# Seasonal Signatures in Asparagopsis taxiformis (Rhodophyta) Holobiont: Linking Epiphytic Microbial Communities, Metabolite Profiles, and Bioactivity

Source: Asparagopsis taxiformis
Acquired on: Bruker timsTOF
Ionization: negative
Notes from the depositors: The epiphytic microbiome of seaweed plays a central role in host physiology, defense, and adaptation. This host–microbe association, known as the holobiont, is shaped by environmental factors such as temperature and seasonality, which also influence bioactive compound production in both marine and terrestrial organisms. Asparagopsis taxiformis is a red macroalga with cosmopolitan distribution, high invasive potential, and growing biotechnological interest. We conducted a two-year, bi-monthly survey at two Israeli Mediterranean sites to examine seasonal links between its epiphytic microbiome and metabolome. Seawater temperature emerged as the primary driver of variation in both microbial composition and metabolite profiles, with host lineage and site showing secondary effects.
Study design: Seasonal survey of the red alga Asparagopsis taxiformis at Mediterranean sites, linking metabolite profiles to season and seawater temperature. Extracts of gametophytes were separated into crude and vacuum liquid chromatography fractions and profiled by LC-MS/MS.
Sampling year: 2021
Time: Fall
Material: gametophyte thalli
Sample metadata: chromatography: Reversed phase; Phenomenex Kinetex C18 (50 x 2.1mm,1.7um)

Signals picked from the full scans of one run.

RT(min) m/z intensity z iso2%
8.08 180.9262 2.0e3 - -
8.08 393.2647 1.8e3 - -
8.08 118.9271 1.3e3 - -
8.10 432.3069 1.9e3 - -
8.22 138.8753 1.5e3 - -
8.24 126.9222 1.7e3 - -
8.29 511.3287 2.1e3 - -
8.33 535.2119 2.0e3 - -
8.40 559.2150 1.7e3 - -
8.40 172.9106 1.6e3 - -
8.42 429.2141 1.3e3 - -
8.51 156.9551 1.5e3 - -
8.53 341.2101 1.9e3 - -
8.56 403.2876 1.5e3 - -
8.58 327.1797 1.9e3 - -
8.60 487.2037 1.8e3 - -
8.60 277.1813 1.6e3 - -
8.65 527.2002 1.2e3 - -
8.70 345.2832 1.9e3 - -
8.72 184.8638 1.7e3 - -
8.77 365.2190 2.0e3 - -
8.77 561.2751 1.4e3 - -
8.79 331.2278 1.2e3 - -
8.79 475.2521 1.0e3 - -
8.82 404.2935 1.4e3 - -
8.86 521.2199 1.9e3 - -
8.94 423.0276 1.6e3 - -
8.98 681.3213 1.5e3 - -
8.98 525.2112 1.4e3 - -
9.01 517.2917 1.8e3 - -
9.01 677.2766 1.6e3 - -
9.01 332.2943 1.5e3 - -
9.07 534.3808 1.9e3 - -
9.07 233.1548 1.6e3 - -
9.07 236.1051 1.2e3 - -
9.07 641.3068 1.0e3 - -
9.10 411.1696 2.2e3 - -
9.10 425.1862 1.6e3 - -
9.10 678.2766 1.5e3 - -
9.10 523.2168 1.4e3 - -
9.13 702.3298 2.1e3 - -
9.13 456.2704 1.1e3 - -
9.15 399.2188 1.8e3 - -
9.15 443.1421 1.3e3 - -
9.18 555.2282 1.7e3 - -
9.18 517.2574 1.5e3 - -
9.18 668.3168 1.4e3 - -
9.18 475.2533 1.3e3 - -
9.21 816.5918 1.7e3 - -
9.28 801.5732 1.2e3 - -
9.31 337.2371 1.6e3 - -
9.34 403.2877 1.4e3 - -
9.37 299.0267 2.1e3 - -
9.37 487.1927 1.6e3 - -
9.40 211.1340 1.4e3 - -
9.40 878.4716 1.2e3 - -
9.40 470.2611 1.2e3 - -
9.42 555.3899 1.9e3 - -
9.42 495.3153 1.9e3 - -
9.45 553.2948 1.1e3 - -
9.48 592.4672 1.5e3 - -
9.48 720.3193 1.5e3 - -
9.48 161.1004 1.5e3 - -
9.51 461.3416 1.7e3 - -
9.51 525.2106 1.3e3 - -
9.54 488.2570 2.1e3 - -
9.54 411.2575 2.0e3 - -
9.54 701.4407 1.8e3 - -
9.54 238.9122 1.3e3 - -
9.54 365.2186 1.2e3 - -
9.54 717.6070 1.2e3 - -
9.64 471.2731 1.5e3 - -
9.67 625.1893 2.1e3 - -
9.73 421.2809 2.0e3 - -
9.73 749.4603 1.9e3 - -
9.79 456.2699 1.9e3 - -
9.79 565.2468 1.3e3 - -
9.82 435.2974 1.9e3 - -
9.82 560.2787 1.7e3 - -
9.82 503.2558 1.5e3 - -
9.85 505.2900 2.1e3 - -
9.85 563.2485 1.9e3 - -
9.85 697.6180 1.6e3 - -
9.91 285.1269 1.9e3 - -
9.94 747.4469 1.9e3 - -
9.94 735.4466 1.5e3 - -
9.97 516.3690 1.8e3 - -
9.97 752.4819 1.8e3 - -
9.97 556.2689 1.3e3 - -
10.00 603.4054 1.9e3 - -
10.00 267.2331 1.4e3 - -
10.18 491.3736 1.3e3 - -
10.21 652.5232 1.5e3 - -
10.24 466.3098 1.3e3 - -
10.31 733.4337 1.8e3 - -
10.34 641.3066 1.4e3 - -
10.37 395.3893 1.7e3 - -
10.37 835.5572 1.4e3 - -
10.37 469.2289 1.2e3 - -
10.40 421.1489 2.0e3 - -
